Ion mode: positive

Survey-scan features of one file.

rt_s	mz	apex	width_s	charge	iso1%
262	113.963	3.6e1	6	-	-
262	186.958	2.3e1	9	-	-
263	426.019	4.6e1	2	-	-
263	197.080	9.7e1	4	-	-
263	105.032	9.4e1	2	-	-
263	811.116	5.7e1	2	-	-
264	773.191	5.9e1	4	1	31
264	518.209	5.3e1	4	-	-
264	536.223	4.6e1	4	1	39
264	542.198	3.3e1	2	-	-
264	202.088	2.5e1	4	-	-
264	771.200	8.4e1	3	-	-
264	1381.357	4.8e1	2	-	-
264	1435.330	3.5e1	3	-	-
264	759.589	3.3e1	4	-	-
265	623.118	4.1e1	3	-	-
265	801.182	7.0e1	3	1	59
265	1433.335	5.5e1	3	-	-
265	1874.515	4.1e1	3	-	-
265	631.489	2.2e1	4	-	-
266	681.113	8.0e1	4	-	-
266	1249.335	7.8e1	3	1	58
266	809.186	7.8e1	4	-	-
266	785.188	5.9e1	3	-	-
266	1465.297	5.1e1	3	1	87
266	1464.275	4.6e1	4	-	-
266	373.239	3.4e1	4	-	-
266	786.188	5.3e1	4	-	-
266	841.116	4.9e1	5	-	-
266	663.120	4.8e1	5	-	-
266	651.613	2.4e1	3	2	92
266	843.122	2.1e1	5	-	-
268	804.086	3.7e1	3	3	123
269	736.729	4.6e1	4	3	113
269	141.959	2.8e1	7	-	-
269	542.202	2.7e1	2	-	-
270	611.152	9.0e1	14	-	-
270	496.216	6.5e1	3	-	-
270	497.212	2.5e1	3	-	-
270	771.206	5.4e1	3	1	54
271	705.119	6.5e1	4	1	35
271	617.149	2.8e1	2	-	-
272	1365.275	9.2e1	3	-	-
272	627.169	5.7e1	3	-	-
272	778.088	3.7e1	3	-	-
272	331.084	2.9e1	4	-	-
272	717.131	2.1e1	2	-	-
273	597.159	5.7e1	8	-	-
273	415.092	5.6e1	4	-	-
274	424.135	2.0e1	4	-	-
274	496.211	5.5e1	3	-	-
274	962.294	4.6e1	3	-	-
275	756.181	7.7e1	3	-	-
275	610.176	4.2e1	4	-	-
275	773.186	2.5e1	4	-	-
276	819.198	7.6e1	4	1	51
276	809.179	6.4e1	3	-	-
276	840.103	3.1e1	4	-	-
276	785.180	6.8e1	2	-	-
276	786.194	5.3e1	3	-	-
277	461.762	4.0e1	3	-	-
277	462.257	2.3e1	3	-	-
277	363.135	6.5e1	3	-	-
277	107.070	2.3e1	3	-	-
278	370.242	8.9e1	4	-	-
278	163.132	5.9e1	3	-	-
278	626.171	4.5e1	4	-	-
278	611.159	5.5e1	6	-	-
278	356.228	5.3e1	3	-	-
279	1307.303	5.2e1	3	-	-
279	369.111	3.4e1	3	-	-
279	691.136	6.6e1	4	-	-
279	543.180	3.7e1	4	-	-
280	311.126	7.0e1	3	-	-
280	323.125	6.3e1	4	-	-
280	764.100	4.0e1	5	-	-
280	137.059	2.6e1	4	-	-
280	520.191	2.6e1	4	-	-
280	358.137	2.5e1	4	-	-
281	165.054	2.5e1	3	-	-
281	790.209	2.3e1	2	-	-
282	318.181	2.4e1	3	-	-
283	851.250	2.2e1	4	-	-
284	950.112	5.8e1	3	-	-
284	130.966	4.7e1	25	-	-
285	544.050	4.5e1	3	-	-
285	626.170	2.3e1	7	-	-
285	655.177	6.8e1	3	-	-
285	831.235	4.2e1	2	-	-
285	141.957	4.0e1	6	-	-
286	344.256	3.8e1	2	-	-
287	801.213	9.4e1	3	-	-
287	478.102	3.8e1	5	-	-
287	626.290	7.4e1	3	1	28
289	113.963	4.3e1	21	-	-
289	578.159	4.3e1	5	-	-
289	207.065	3.2e1	3	-	-
290	758.012	3.2e1	4	3	105
290	625.287	3.2e1	10	-	-
290	186.954	3.0e1	12	-	-
